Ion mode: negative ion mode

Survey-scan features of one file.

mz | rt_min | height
125.930 | 9.89 | 1.3e1
183.012 | 9.89 | 1.1e1
117.927 | 9.89 | 2.3e1
161.854 | 9.89 | 1.6e1
114.934 | 9.89 | 1.0e1
182.862 | 9.89 | 4.2e0
137.007 | 9.90 | 3.8e1
339.200 | 9.90 | 2.2e1
102.947 | 9.91 | 2.5e1
118.921 | 9.91 | 1.1e1
187.979 | 9.91 | 7.1e0
137.010 | 9.92 | 3.7e1
135.899 | 9.92 | 1.0e1
134.894 | 9.93 | 2.1e1
368.980 | 9.93 | 2.0e1
127.872 | 9.94 | 3.2e1
117.931 | 9.94 | 2.7e1
129.865 | 9.94 | 1.0e1
161.863 | 9.94 | 1.5e1
125.872 | 9.95 | 4.4e1
170.836 | 9.95 | 2.0e1
145.930 | 9.95 | 9.1e0
100.933 | 9.96 | 2.5e1
134.985 | 9.96 | 1.3e1
146.942 | 9.96 | 1.1e1
160.843 | 9.97 | 3.7e1
174.827 | 9.97 | 1.1e1
205.839 | 9.97 | 9.3e0
187.844 | 9.97 | 8.9e0
179.841 | 9.98 | 1.6e1
114.934 | 9.98 | 1.4e1
174.865 | 9.98 | 1.0e1
122.895 | 9.98 | 7.1e0
159.873 | 9.99 | 1.1e1
172.866 | 10.00 | 8.4e0
293.171 | 10.00 | 7.1e0
103.923 | 10.00 | 1.1e1
134.989 | 10.00 | 1.0e1
118.991 | 10.00 | 9.9e0
157.860 | 10.00 | 6.1e0
177.849 | 10.01 | 1.6e1
178.979 | 10.01 | 9.8e0
241.790 | 10.02 | 3.0e0
159.867 | 10.05 | 1.8e1
201.801 | 10.05 | 1.0e1
163.840 | 10.05 | 1.0e1
141.869 | 10.05 | 1.7e1
137.009 | 10.06 | 3.7e1
205.842 | 10.07 | 1.5e1
197.807 | 10.08 | 4.2e1
135.903 | 10.08 | 6.9e0
170.831 | 10.09 | 2.2e1
117.928 | 10.10 | 2.9e1
114.930 | 10.11 | 1.0e1
125.875 | 10.12 | 4.2e1
137.010 | 10.12 | 4.2e1
339.201 | 10.12 | 1.7e1
144.922 | 10.12 | 1.1e1
405.264 | 10.13 | 3.4e1
168.841 | 10.13 | 1.2e1
177.843 | 10.13 | 1.2e1
164.838 | 10.13 | 1.1e1
183.018 | 10.13 | 9.5e0
102.950 | 10.14 | 2.6e1
100.930 | 10.14 | 2.0e1
215.868 | 10.14 | 6.1e0
112.984 | 10.15 | 1.0e1
172.828 | 10.16 | 1.7e1
249.151 | 10.16 | 1.9e1
168.834 | 10.16 | 1.7e1
485.275 | 10.16 | 1.1e1
406.272 | 10.16 | 9.1e0
195.809 | 10.17 | 2.8e1
262.857 | 10.17 | 5.9e0
178.980 | 10.19 | 9.5e0
180.902 | 10.19 | 3.0e0
207.829 | 10.20 | 1.2e1
219.852 | 10.20 | 4.1e0
134.987 | 10.21 | 9.2e0
170.835 | 10.22 | 2.6e1
339.199 | 10.22 | 1.6e1
125.931 | 10.22 | 1.0e1
100.934 | 10.23 | 1.9e1
128.931 | 10.23 | 6.6e0
180.866 | 10.23 | 5.6e0
195.813 | 10.24 | 3.1e1
134.985 | 10.24 | 9.1e0
151.878 | 10.24 | 5.3e0
160.839 | 10.25 | 2.5e1
102.947 | 10.26 | 2.1e1
199.854 | 10.27 | 1.3e1
101.939 | 10.27 | 5.1e0
205.833 | 10.27 | 1.0e1
157.868 | 10.27 | 1.0e1
141.872 | 10.28 | 1.9e1
146.936 | 10.28 | 1.5e1
135.901 | 10.28 | 1.3e1
159.868 | 10.28 | 1.1e1
325.187 | 10.28 | 5.1e0
137.009 | 10.29 | 3.8e1
199.802 | 10.29 | 2.3e1
178.850 | 10.29 | 1.0e1
112.984 | 10.30 | 1.2e1
195.816 | 10.31 | 3.4e1
100.931 | 10.31 | 2.6e1
118.990 | 10.31 | 9.7e0
114.947 | 10.32 | 9.9e0
177.841 | 10.32 | 8.1e0
179.849 | 10.33 | 1.0e1
134.990 | 10.33 | 8.7e0
190.928 | 10.33 | 5.1e0
153.874 | 10.34 | 7.1e0
169.867 | 10.34 | 2.2e0
517.117 | 10.35 | 5.1e0
195.811 | 10.36 | 3.9e1
127.872 | 10.36 | 3.1e1
167.874 | 10.36 | 4.1e0
177.849 | 10.37 | 1.4e1
162.985 | 10.38 | 1.4e1
340.209 | 10.38 | 5.1e0
134.983 | 10.38 | 9.1e0
174.830 | 10.39 | 1.4e1
141.867 | 10.39 | 1.2e1
207.838 | 10.40 | 1.3e1
155.876 | 10.41 | 5.1e0
153.869 | 10.42 | 1.0e1
146.942 | 10.42 | 9.1e0
172.828 | 10.43 | 2.0e1
136.892 | 10.43 | 1.1e1
405.270 | 10.44 | 5.0e1
162.836 | 10.44 | 2.8e1
129.868 | 10.44 | 9.1e0
161.868 | 10.44 | 1.8e1
168.836 | 10.44 | 1.6e1
143.867 | 10.45 | 1.1e1
174.826 | 10.46 | 8.9e0
143.985 | 10.46 | 6.1e0
157.865 | 10.48 | 9.8e0
197.810 | 10.49 | 4.8e1
134.893 | 10.49 | 2.0e1
125.932 | 10.49 | 1.3e1
146.937 | 10.49 | 1.1e1
117.928 | 10.49 | 3.3e1
249.151 | 10.49 | 1.3e1
100.933 | 10.50 | 2.5e1
162.987 | 10.51 | 1.4e1
272.794 | 10.52 | 5.7e0
125.874 | 10.53 | 4.8e1
199.801 | 10.53 | 1.9e1
103.919 | 10.54 | 1.4e1
162.838 | 10.55 | 3.1e1
168.840 | 10.55 | 1.8e1
199.856 | 10.55 | 1.3e1
311.170 | 10.55 | 5.1e0
164.839 | 10.55 | 1.7e1
141.867 | 10.55 | 1.7e1
206.965 | 10.55 | 1.5e1
183.011 | 10.55 | 1.2e1
134.978 | 10.55 | 8.8e0
486.291 | 10.55 | 7.1e0
143.861 | 10.56 | 1.3e1
135.896 | 10.56 | 7.7e0
118.998 | 10.56 | 6.1e0
118.015 | 10.56 | 4.1e0
122.892 | 10.57 | 9.8e0
178.978 | 10.59 | 1.2e1
406.269 | 10.60 | 1.1e1
197.809 | 10.60 | 5.0e1
103.923 | 10.60 | 1.1e1
217.852 | 10.60 | 6.4e0
134.892 | 10.61 | 2.2e1
160.843 | 10.62 | 4.2e1
151.876 | 10.62 | 1.1e1
101.941 | 10.62 | 5.6e0
187.862 | 10.62 | 4.1e0
170.834 | 10.63 | 2.5e1
145.936 | 10.63 | 9.1e0
326.779 | 10.63 | 3.0e0
187.977 | 10.64 | 5.1e0
100.931 | 10.66 | 2.6e1
159.861 | 10.66 | 1.4e1
179.844 | 10.66 | 1.8e1
141.869 | 10.66 | 1.6e1
418.973 | 10.66 | 1.2e1
134.990 | 10.67 | 1.3e1
151.873 | 10.67 | 9.1e0
337.203 | 10.67 | 8.1e0
157.864 | 10.68 | 8.1e0
172.873 | 10.68 | 6.1e0
163.845 | 10.69 | 8.1e0
143.864 | 10.70 | 1.1e1
155.868 | 10.70 | 8.1e0
127.870 | 10.71 | 3.2e1
112.988 | 10.71 | 1.0e1
178.974 | 10.71 | 8.1e0
172.829 | 10.72 | 2.0e1
134.891 | 10.73 | 2.4e1
103.923 | 10.73 | 8.1e0
129.865 | 10.73 | 7.8e0
174.829 | 10.73 | 7.7e0
